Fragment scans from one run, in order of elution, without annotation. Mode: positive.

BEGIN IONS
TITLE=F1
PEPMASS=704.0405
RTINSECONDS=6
84.075 5
644.011 100
645.012 11
646.011 5
END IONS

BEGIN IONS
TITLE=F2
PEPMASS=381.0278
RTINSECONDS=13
80.947 27
82.944 6
162.054 4
164.930 6
196.869 4
198.863 8
199.988 10
201.104 4
203.054 100
204.059 12
206.901 5
221.065 4
240.851 5
256.834 5
269.049 7
335.019 8
340.056 4
353.031 7
381.027 89
END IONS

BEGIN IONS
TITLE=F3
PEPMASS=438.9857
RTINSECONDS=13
381.022 15
403.010 100
404.018 15
405.015 4
END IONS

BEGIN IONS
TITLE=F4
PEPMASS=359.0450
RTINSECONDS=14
80.948 2
98.918 1
132.002 1
134.015 1
146.018 1
175.042 1
199.992 8
204.025 7
226.006 1
228.016 2
243.037 3
255.035 5
257.048 3
269.048 21
270.058 2
271.062 3
287.062 3
301.040 9
313.033 1
315.056 3
341.031 1
359.044 100
END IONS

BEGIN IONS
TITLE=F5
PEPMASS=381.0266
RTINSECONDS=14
80.946 15
135.002 6
142.948 5
164.930 15
196.925 4
199.991 11
200.908 4
203.053 100
204.054 5
255.033 15
269.061 6
323.018 7
337.039 10
345.072 5
381.029 42
END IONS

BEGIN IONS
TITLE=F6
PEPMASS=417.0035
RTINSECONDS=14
199.992 7
359.047 11
381.026 100
382.029 14
END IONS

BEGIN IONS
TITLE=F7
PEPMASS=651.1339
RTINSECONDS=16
269.050 4
315.082 100
316.085 14
359.045 63
360.047 7
651.135 33
END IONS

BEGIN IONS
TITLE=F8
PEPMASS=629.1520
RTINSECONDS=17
315.082 14
337.063 100
338.065 14
629.154 9
END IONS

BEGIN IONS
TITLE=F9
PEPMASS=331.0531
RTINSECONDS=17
114.064 3
121.006 3
136.006 4
138.019 4
153.030 3
183.043 4
201.060 4
211.070 5
213.055 4
217.056 3
217.085 8
225.057 12
232.940 5
243.064 11
251.047 4
261.080 6
269.050 14
270.050 6
287.058 32
288.156 6
305.064 19
331.053 100
END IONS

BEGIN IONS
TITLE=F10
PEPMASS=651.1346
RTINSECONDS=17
269.048 7
315.081 100
316.083 14
317.083 5
359.044 73
360.046 10
651.134 34
END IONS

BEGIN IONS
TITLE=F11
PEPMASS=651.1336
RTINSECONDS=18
269.048 4
315.081 100
316.080 10
359.044 56
360.044 7
651.133 23
END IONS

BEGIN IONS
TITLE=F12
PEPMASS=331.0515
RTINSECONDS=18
123.100 5
146.007 4
150.975 5
197.062 7
199.083 4
200.030 6
200.078 7
203.054 5
207.045 6
212.092 4
216.122 4
225.056 23
227.040 5
234.028 4
243.065 24
269.043 22
270.150 4
287.055 26
288.062 10
303.047 8
305.067 36
331.054 100
END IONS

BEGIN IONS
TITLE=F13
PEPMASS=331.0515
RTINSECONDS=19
144.034 3
149.064 3
164.027 3
170.094 3
171.084 3
172.024 2
181.066 4
198.081 3
200.023 3
207.043 7
211.033 3
217.026 3
225.055 6
243.064 10
261.077 6
275.141 3
287.018 3
287.055 25
304.165 2
305.069 18
306.065 4
331.053 100
END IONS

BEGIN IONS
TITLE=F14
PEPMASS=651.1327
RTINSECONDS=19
315.081 100
316.084 9
359.044 64
360.046 8
651.134 30
END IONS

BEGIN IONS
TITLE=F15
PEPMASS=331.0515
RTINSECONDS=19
109.074 2
128.003 2
169.036 2
175.031 2
181.062 3
197.020 2
201.171 2
224.138 2
225.057 8
229.990 3
241.065 2
243.063 10
261.073 2
269.035 2
287.055 14
288.054 3
288.161 6
289.026 3
305.030 4
305.069 15
324.058 3
331.054 100
END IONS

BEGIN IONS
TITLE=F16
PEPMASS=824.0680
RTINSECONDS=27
203.054 10
315.083 5
337.064 4
353.023 4
566.858 4
584.943 6
602.733 5
614.897 4
628.798 5
644.010 100
645.019 17
646.108 4
654.141 4
698.996 4
717.817 5
755.084 6
771.041 4
777.025 9
END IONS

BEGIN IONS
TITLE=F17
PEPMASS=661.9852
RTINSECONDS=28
203.053 7
227.008 4
274.927 8
277.001 7
287.128 7
315.051 7
315.083 8
337.951 6
354.070 7
368.989 7
386.726 5
462.528 9
506.915 8
528.058 6
601.167 5
622.029 21
636.921 7
659.909 4
659.991 100
660.068 5
661.980 16
END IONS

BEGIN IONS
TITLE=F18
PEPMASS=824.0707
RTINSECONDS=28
203.057 19
315.082 9
338.064 7
394.869 10
446.718 5
467.070 10
527.147 6
629.012 7
630.875 6
644.016 100
644.995 13
647.049 7
653.035 11
653.318 11
659.027 5
689.087 5
692.945 8
711.056 7
718.900 7
771.535 8
776.991 6
794.928 6
END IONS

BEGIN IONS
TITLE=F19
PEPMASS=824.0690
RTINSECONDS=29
169.062 13
175.111 8
183.047 10
203.058 44
315.088 24
316.068 10
333.016 10
488.932 7
505.060 8
562.908 7
611.009 9
641.952 11
644.009 100
645.035 11
645.911 9
647.023 8
657.945 9
676.964 16
689.960 10
707.022 9
725.917 10
771.010 13
END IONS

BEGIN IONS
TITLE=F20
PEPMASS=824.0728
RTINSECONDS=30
82.944 6
203.052 69
231.995 8
282.835 6
316.084 9
599.057 5
642.010 8
644.009 100
644.523 8
645.013 31
645.136 5
646.086 4
676.061 7
693.861 6
694.808 6
697.961 5
706.059 8
707.018 5
739.041 4
741.548 4
END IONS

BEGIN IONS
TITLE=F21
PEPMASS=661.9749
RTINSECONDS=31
169.054 10
203.050 13
227.069 16
315.078 25
333.059 10
375.011 9
377.855 9
382.028 14
435.970 10
460.896 9
473.043 13
478.902 14
480.861 10
512.994 9
514.086 9
517.489 12
539.529 9
554.819 9
606.848 13
622.014 19
659.983 100
661.980 15
END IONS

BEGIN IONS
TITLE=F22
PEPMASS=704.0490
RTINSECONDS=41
384.031 4
394.388 4
582.019 6
602.035 4
644.015 100
645.006 25
646.012 5
END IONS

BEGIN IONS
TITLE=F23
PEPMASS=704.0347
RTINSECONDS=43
410.824 4
611.293 5
627.893 4
644.008 100
645.017 16
END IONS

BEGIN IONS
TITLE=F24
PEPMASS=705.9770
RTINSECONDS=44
643.924 6
644.011 100
645.002 26
646.018 11
705.975 15
END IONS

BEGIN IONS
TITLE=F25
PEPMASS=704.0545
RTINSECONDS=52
644.010 100
644.958 5
645.013 27
646.007 6
END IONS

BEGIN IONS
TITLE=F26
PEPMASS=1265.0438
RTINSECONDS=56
644.008 100
645.024 16
669.759 8
736.834 9
777.757 8
857.831 12
990.700 8
994.118 6
1000.357 7
1065.375 7
1077.699 7
1107.136 9
1138.813 8
1145.362 9
END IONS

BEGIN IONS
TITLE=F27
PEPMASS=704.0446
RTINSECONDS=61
643.914 6
644.012 100
645.004 13
END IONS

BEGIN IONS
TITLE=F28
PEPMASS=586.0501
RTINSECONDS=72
247.011 8
395.062 8
397.955 9
408.836 16
416.938 10
422.906 8
441.939 8
449.793 9
451.652 8
458.698 11
462.951 11
468.904 12
468.942 10
470.950 14
483.878 15
484.884 8
516.860 14
521.933 10
523.976 9
525.174 12
584.271 9
586.048 100
END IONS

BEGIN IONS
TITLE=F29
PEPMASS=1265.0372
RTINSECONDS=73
425.989 7
643.920 6
644.012 100
645.011 34
645.971 9
816.576 7
868.722 9
1013.791 5
1057.417 13
1066.834 7
1070.585 5
1072.585 8
1131.720 6
END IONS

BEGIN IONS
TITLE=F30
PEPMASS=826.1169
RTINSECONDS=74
144.002 6
158.965 5
188.071 31
203.055 12
205.100 26
249.062 4
327.968 6
345.938 5
382.786 6
478.531 5
502.970 7
572.754 5
577.924 7
617.744 6
620.814 7
621.748 4
622.031 100
623.006 7
623.081 5
644.010 12
735.882 6
771.346 5
END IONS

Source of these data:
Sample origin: Homo sapiens
Instrument: maXis
Study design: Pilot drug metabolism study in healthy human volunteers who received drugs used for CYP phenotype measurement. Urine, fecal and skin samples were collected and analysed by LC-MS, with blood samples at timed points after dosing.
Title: DrugMetabolism
MassIVE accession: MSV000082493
